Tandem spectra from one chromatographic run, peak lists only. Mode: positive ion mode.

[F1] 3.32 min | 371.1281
above 50% of base peak: [166.0859]
15-50%: [148.0750]
4-15%: [106.0642 149.0791 167.0891 200.0370 228.0320]
below 4%: [107.0741 120.0790 136.0745 159.0896 229.0307 273.1628]

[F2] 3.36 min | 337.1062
above 50% of base peak: [208.0598]
4-15%: [85.0868 98.9751 108.0522 138.0902 139.0758 143.0354 147.0442 153.0745 162.0523 164.0734 166.0329 167.0264 168.1048 168.1360 177.1032 183.1479 187.0733 191.0231 197.1014 204.0682 209.0637 211.0622 211.0964 213.9863 215.1167 218.0350 226.0701 234.0476 243.1380 249.1068 262.1172 308.0953 315.2893 315.7955 320.1487]

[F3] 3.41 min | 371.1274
above 50% of base peak: [166.0853]
15-50%: [148.0746 228.0347]
4-15%: [81.0730 149.0785 150.0886 167.0836 180.1011 198.0877 210.1264 231.1510]
below 4%: [107.0873 110.0724 125.0890 137.0832 150.0558 151.0292 168.0970 172.0789 189.0865 190.0453 191.0247 196.0599 196.1628 200.0452 213.1372 229.1326 237.0970 247.9941 264.0996 272.0318 273.1556 279.2221 307.1364 308.1561 309.1508]

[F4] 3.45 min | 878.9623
above 50% of base peak: [740.8924 741.3906]
15-50%: [183.1480 211.1446 249.1606 260.1952 277.1569 326.1650 374.2150 585.3649 741.8856 878.9666]
4-15%: [136.0716 250.1563 278.1580 282.1821 303.1700 325.1520 347.1362 375.2208 376.1132 377.2274 399.1176 473.6635 512.7280 530.2351 558.3177 672.3881 676.3330 731.8862 742.8819 809.3856 822.4134 870.9621 871.4409 876.4268]

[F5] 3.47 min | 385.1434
above 50% of base peak: [180.1016]
4-15%: [124.0748 181.1048 303.1690]
below 4%: [120.0796 138.0916 179.0932]

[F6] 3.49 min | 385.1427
above 50% of base peak: [180.1024]
15-50%: [124.0752]
4-15%: [137.0632 142.9719 143.0862 144.0866 165.0542 181.1058 201.1182 205.1292 259.1162 260.0564 260.1281 261.1366 285.1343]
below 4%: [98.0558 112.0750 116.0710 119.0881 129.1005 133.0305 138.0939 139.0835 150.0188 153.1035 160.1079 197.1419 215.0624 230.0903 249.1284 251.1195 267.9100 303.1828 323.0861 363.1105 383.2013]

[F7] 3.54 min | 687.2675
above 50% of base peak: [343.1638 466.2317 589.3029]
15-50%: [590.2977 687.2681]
4-15%: [136.0772 157.1364 204.1027 211.1061 215.1048 226.1147 244.1303 311.1161 342.1605 344.1710 408.2182 438.2036 439.2239 450.2484 463.2140 464.2157 465.2288 467.2315 468.2347 500.2159 520.5729 532.1301 556.7384 562.3646 563.2876 564.2934 587.3067 622.0297 623.0292 625.6249 670.2712]

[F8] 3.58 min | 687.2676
above 50% of base peak: [343.1637]
15-50%: [344.1682 464.2173 466.2328 563.2917 589.3039 687.2676]
4-15%: [157.0603 162.0806 194.0999 223.1105 229.0481 245.1254 301.1636 303.1761 345.1713 355.2112 364.1268 371.1733 406.2093 411.2593 432.1190 438.2091 439.2072 450.2007 465.2227 467.2319 562.1906 562.7093 570.7672 587.2770 590.3051 591.3094 622.0416 623.0412]
below 4%: [243.1270]

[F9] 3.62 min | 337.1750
above 50% of base peak: [136.0746 164.0705]
4-15%: [96.0766 124.0743 165.0737 182.0815 191.0698 321.2192]
below 4%: [106.0404 110.0661 120.0791 138.0893 140.0832 158.0551 168.9716 170.0557 171.1028 177.0641 178.1244 196.0551 197.0835 199.0409 215.0016 238.1774 239.1699 245.1259 248.1185 253.1947 265.1576 270.1884 275.0590 275.2199 290.1718 293.2474 308.1848 319.0401]

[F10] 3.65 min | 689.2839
above 50% of base peak: [343.1635 344.1715 689.2796]
15-50%: [469.2538 564.2009 565.3047 591.3172 592.3221]
4-15%: [215.1388 345.1769 440.2202 441.2242 466.2294 468.2486 470.2613 566.3057]
below 4%: [211.1416 233.1640 263.0853 272.1519 325.1039 325.1528 371.1546 397.1044 427.1881 464.2205 467.2465 471.2590 478.7231 567.3138 589.3021 590.2948 617.2538 622.0307 673.2938 687.2635]

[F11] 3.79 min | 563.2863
above 50% of base peak: [343.1642 344.1713]
4-15%: [345.1738 438.1993 439.2082 440.2161 441.2224 466.2325 468.2483 563.2864]
below 4%: [140.0695 164.0717 442.2252 467.2366 561.3038]

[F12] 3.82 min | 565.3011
above 50% of base peak: [343.1647 344.1721]
15-50%: [345.1749 440.2176 441.2231 565.3024]
4-15%: [442.2247 468.2509 469.2568]
below 4%: [180.1017 273.1291 285.1581 325.1589 346.1802 470.2609]

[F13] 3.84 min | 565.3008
above 50% of base peak: [343.1649 344.1712]
15-50%: [345.1744 565.3029]
4-15%: [440.2124 441.2258 442.2232 468.2451 469.2568]
below 4%: [271.1426 272.1532 285.1417 359.1542]

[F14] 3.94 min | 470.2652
above 50% of base peak: [345.1809]
15-50%: [346.1821 470.2679]
4-15%: [110.0720 124.0755 156.0742 166.0874 178.0868 180.1001 182.0946 183.1036 194.0670 227.1741 267.1707 271.1471 272.1529 285.1609 286.1682 344.1751 468.3033]
below 4%: [125.0730 126.0916 136.0729 154.0757 167.1006 181.1449 251.1799 253.1907 258.0554 285.0707 291.1107 303.1742 343.1672 378.1407 387.1838 467.1758]

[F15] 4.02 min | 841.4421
above 50% of base peak: [841.4384]
4-15%: [103.0545 168.0766 187.1447 195.0529 215.1149 228.1297 241.0217 253.1019 332.1371 344.0894 406.2898 422.1685 423.0663 449.2847 461.2663 466.2093 521.2029 544.1762 590.3469 625.3292 751.3622 752.2982]
below 4%: [241.0831 270.1679 463.2887 490.8969 540.2319 556.2162 593.2745 627.7935 655.7584 665.1416 811.4504 838.3600 839.4283]

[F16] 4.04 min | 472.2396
above 50% of base peak: [180.1008]
15-50%: [183.1011 303.1677 347.1588]
4-15%: [124.0743 168.0615 181.1042 184.1086 304.1780]
below 4%: [110.0774 135.1139 179.0907 182.0995 263.0755 311.1339 345.1825 346.1829 402.6961 469.2855]

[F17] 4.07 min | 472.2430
above 50% of base peak: [180.1021]
15-50%: [183.1017]
4-15%: [124.0731 168.0656 181.1030 182.0982 303.1718 347.1597 348.1648]
below 4%: [169.0675 184.1046 297.1233 304.1742 315.1625 409.1734]

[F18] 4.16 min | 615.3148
above 50% of base peak: [365.1468 615.3188]
15-50%: [202.0846 313.1524 325.1537 366.1527 490.2329 491.2369 492.2433 613.2997]
4-15%: [146.0583 148.0746 190.0838 203.0870 279.1522 314.1556 315.1676 321.1592 322.1623 326.1523 343.1679 367.1634 446.2385]
below 4%: [158.0966 255.1820 281.1555 323.1739 343.1059 354.1570 366.2556 368.1692 402.2480 493.2436 571.3167 572.3201 601.3312]

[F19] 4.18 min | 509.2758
above 50% of base peak: [144.0806 180.1019]
4-15%: [138.0921 145.0855 168.1027 181.1050 217.0963 293.1887]
below 4%: [108.0819 123.0556 137.1008 169.1096 171.0906 200.0689 217.0430 218.0921 305.1837 463.2527]

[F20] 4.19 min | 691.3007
above 50% of base peak: [180.1023 399.1228]
15-50%: [275.1393 301.1548 470.2640]
4-15%: [181.1062 276.1448 305.1898 327.1709 345.1775 381.1032 400.1211 401.1063 471.2671]
below 4%: [126.0988 136.0752 137.0547 150.0892 166.0833 209.1285 302.1610 325.1601 337.1482 343.1585 344.1745 347.1722 353.1013 362.6639 375.1344 406.1942 420.2322 439.6973 470.3677 472.2745 496.1042 537.0016]

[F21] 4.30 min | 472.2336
above 50% of base peak: [183.1023 345.1456]
15-50%: [184.1060 346.1513]
4-15%: [107.0872 116.9915 138.0575 148.0511 169.0164 174.0551 180.1048 182.0966 184.0599 184.1422 188.1110 196.0997 207.1197 214.1451 225.0924 227.1460 232.1753 236.1691 273.1138 275.1250 290.2105 296.2019 303.0976 305.0076 307.1905 309.1331 318.1421 347.1415 369.2426 370.2435 371.2105 449.6852]

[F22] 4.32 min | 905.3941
above 50% of base peak: [905.3920]
4-15%: [903.3878]
below 4%: [153.1086 282.1419 288.1664 303.1669 335.1689 339.1901 340.1882 353.2473 363.1339 371.2583 380.1476 420.2209 430.2979 431.3159 437.2416 438.0871 447.2847 465.1459 465.2787 466.1512 479.1386 516.1653 535.1740 537.7653 541.2974 639.2163 656.2783 662.3754 679.8126 710.1700 736.3734 759.2862 827.3041 861.3479]

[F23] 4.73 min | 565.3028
above 50% of base peak: [180.1019]
15-50%: [275.1392 303.1707 343.1646 344.1706 468.2546]
4-15%: [124.0766 137.0655 140.0662 158.0347 164.0658 181.1075 215.0987 271.1432 276.1420 304.1713 345.1739 355.2616 407.2421 440.2166 469.2491 469.2960 480.3079 486.6761 499.2485 547.3551 549.1921 563.3115 563.4644]
below 4%: [126.0905 133.9875 166.0853 218.0733 252.1769 367.9227 373.1002]

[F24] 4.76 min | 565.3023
above 50% of base peak: [180.1017]
15-50%: [275.1391 303.1697 343.1642]
4-15%: [166.0845 181.1049 218.0806 276.1433 344.1731 345.1816 442.2319 468.2513 470.2642 563.3388]
below 4%: [179.0934 277.1477 304.1812 469.2501]

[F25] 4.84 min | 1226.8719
above 50% of base peak: [355.2630 373.2729]
15-50%: [356.2657 374.2764]
4-15%: [337.2508 375.2793 391.2830 392.2869 817.5781]
below 4%: [159.1164 338.2544 343.2609 357.2702 409.2943 818.5843]

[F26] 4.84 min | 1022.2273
above 50% of base peak: [355.2615 373.2729]
15-50%: [374.2759]
4-15%: [109.1008 161.1352 211.1501 299.1977 320.2452 337.2516 356.2623 370.8123 375.2784 391.2848 393.2896 431.2763 432.2790 437.1753 547.2762 613.2900 629.2614 632.4023 632.9117]
below 4%: [107.0473 167.1088 210.0856 284.1642 313.2098 337.1055 357.2658 388.7554 483.2600 621.8480 653.4383 660.3796 856.0207 942.0736]

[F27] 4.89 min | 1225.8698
above 50% of base peak: [355.2626 373.2732]
15-50%: [374.2776]
4-15%: [337.2517 356.2664 391.2834]
below 4%: [353.2459 375.2801 392.2882 817.5782]

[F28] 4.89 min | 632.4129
above 50% of base peak: [355.2629 465.2537]
15-50%: [356.2631 373.2748 429.2327 445.2351 447.2397 466.2545 481.2473]
4-15%: [138.0611 157.1019 159.1154 161.1295 199.1500 243.1368 245.1474 247.1717 313.1482 319.2374 329.2409 337.2477 338.2521 353.2495 374.2803 411.2175 427.2169 428.2581 430.2343 431.2798 437.1686 444.2420 446.2240 448.2359 463.2425 468.2685 483.2606]

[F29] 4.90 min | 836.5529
above 50% of base peak: [429.2617 431.2769]
15-50%: [355.2641 432.2813]
4-15%: [353.2502 354.2523 356.2625 373.2752 389.2677 427.2467 430.2655 447.2714]
below 4%: [335.2399 371.2522 372.2584 374.2825 390.2737 391.2835 425.3089 428.2502 448.2758 449.2866 614.4051 632.4157 632.9241 801.4900]

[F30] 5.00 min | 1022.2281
above 50% of base peak: [355.2638 373.2740 391.2845]
15-50%: [356.2668 374.2779 392.2857]
4-15%: [337.2516 375.2803]
below 4%: [145.1011 159.1189 338.2619 343.2606 357.2696 393.2895 817.5853 818.5783]

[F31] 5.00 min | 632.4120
above 50% of base peak: [355.2623 447.2412 632.4135]
15-50%: [356.2646 373.2724 429.2305 448.2429 465.2505 466.2590 483.2589]
4-15%: [159.1173 161.1347 187.1494 193.1249 201.1616 235.1678 281.1862 297.6863 313.1655 319.2364 331.1650 337.2548 351.2258 357.2732 374.2739 411.2169 419.2596 430.2360 431.2688 437.2765 437.7757 446.2782 484.2661 605.3951 614.3976 614.9026]

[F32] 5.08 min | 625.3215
above 50% of base peak: [622.0282]
15-50%: [623.0306]
4-15%: [540.0053 558.0150]
below 4%: [393.9729 455.9852 475.9930 477.9859 541.0052]

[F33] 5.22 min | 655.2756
above 50% of base peak: [655.2771]
4-15%: [355.2648 372.1731 512.2975]
below 4%: [138.0511 149.0973 161.1304 168.1054 175.0213 227.0321 228.0911 238.1074 247.1077 256.1164 266.1047 297.1528 317.1152 329.1441 352.6757 383.1463 389.2538 416.3190 445.2851 447.2392 448.2427 455.7288 466.2587 485.1300 490.2867 522.1701 553.2825 557.8792 563.1860 571.7288 588.6447 653.3930]

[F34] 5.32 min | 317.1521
above 50% of base peak: [180.1014]
15-50%: [120.0827 204.0313 222.0484 224.0591 240.0540 242.0665 258.0621]
4-15%: [105.0295 124.0768 136.1147 138.0886 162.0181 166.0871 181.1051 207.0511 214.0735 216.0501 243.0703 259.0772 315.1750]
below 4%: [100.9870 106.0376 117.0719 123.0814 149.0624 162.0947 180.0320 196.0677 219.0255 225.0672 228.0616 263.1390 293.1566 299.2538 305.1125]

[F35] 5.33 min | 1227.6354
above 50% of base peak: [631.2814 633.2930]
15-50%: [508.2111 632.2837 634.2967 1224.6085 1225.6168 1227.6246]
4-15%: [313.1538 365.1395 509.2151 615.3142 616.3171 635.2909 637.2947 1223.6040]
below 4%: [325.1504 329.1182 347.1289 452.1838 454.2010 506.1934 510.2231 617.3253 638.3017]

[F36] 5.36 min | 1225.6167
above 50% of base peak: [631.2823 633.2940]
15-50%: [508.2099 632.2842 634.2950 1225.6195]
4-15%: [136.0763 329.1179 345.2310 365.1398 366.1385 367.1455 454.2026 455.2158 506.1975 526.2357 615.3121 617.3250 618.3506 691.3721 923.4616 1223.6158]
below 4%: [115.0857 186.0850 190.1504 201.0900 305.1877 325.1880 347.1226 377.1441 509.2111 623.2319 627.2705 635.3112 956.3745 1094.1869]

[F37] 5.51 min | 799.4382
above 50% of base peak: [409.1626]
15-50%: [410.1648 413.2671]
4-15%: [373.2739 391.2877 411.2517]
below 4%: [355.2659 411.1663 412.2579 414.2725]

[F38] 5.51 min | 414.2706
above 50% of base peak: [414.2729]
15-50%: [93.0679 95.0850 121.1007 143.0821 145.1064 148.1184 177.1678 193.1215 227.1797 357.2767 395.2920 397.3054]
4-15%: [92.0547 107.0835 123.1150 129.0876 132.9676 133.1033 134.1061 135.1290 137.0942 155.0124 175.1159 178.1338 189.1283 198.1364 200.0054 221.1552 225.1660 254.2029 270.1925 271.2950 315.1471 325.0963 399.3167]

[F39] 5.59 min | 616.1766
above 50% of base peak: [616.1755]
15-50%: [557.1605]
4-15%: [134.0630 214.9972 507.2925 558.1643 614.1696]
below 4%: [93.0611 101.0778 132.0241 146.0846 153.0889 161.1133 166.0834 188.9824 203.1443 254.1415 264.0601 282.1985 290.0641 299.1365 329.0678 337.0988 360.0362 362.1982 409.1662 467.1331 470.0802 499.1481 513.1954 523.3187 546.2797 579.3376 583.3270 591.0225 614.4470]

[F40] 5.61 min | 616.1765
above 50% of base peak: [616.1749]
15-50%: [557.1619 558.1692]
4-15%: [299.1466 305.1143 487.1958 555.1733]
below 4%: [156.9684 169.0197 181.1046 201.1208 213.0216 242.1344 254.1377 272.9860 286.1390 315.1733 339.1862 340.1047 342.0797 343.1125 400.9653 403.2234 436.2411 442.2286 442.3344 449.2154 486.9454 492.2539 494.2028 498.1745 527.1671 553.0525 557.2822 571.0050 585.1626]

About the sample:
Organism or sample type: Mus musculus
Mass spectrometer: impact
Sample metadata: extract: methanol-water (1:1); material: caecum tissue; method: C18 RP-UHPLC, Bruker Maxis Impact, positive ESI; health: healthy
Project: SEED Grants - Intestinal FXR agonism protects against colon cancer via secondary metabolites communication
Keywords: SEED Grants, Mouse, GNPS, Metabolomics
